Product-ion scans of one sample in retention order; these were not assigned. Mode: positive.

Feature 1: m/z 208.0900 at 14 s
Main peaks: 124.9226; 122.9244
Other peaks: 123.9282; 148.9357; 149.0595

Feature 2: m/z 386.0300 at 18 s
Main peaks: 174.0386; 120.9661; 119.0103; 234.9982
Other peaks: 152.0563; 174.0166; 136.0618; 154.9415; 271.9855; 172.9523

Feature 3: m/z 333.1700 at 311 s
Main peaks: 333.1672
Other peaks: 315.1953; 115.9641; 167.9936; 212.8820

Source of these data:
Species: Mus musculus
MS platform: Q Exactive
Preparation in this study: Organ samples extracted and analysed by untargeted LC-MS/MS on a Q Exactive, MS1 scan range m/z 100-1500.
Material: blood
Sex: female
Study: ABX 3D Mouse Plates 22-28
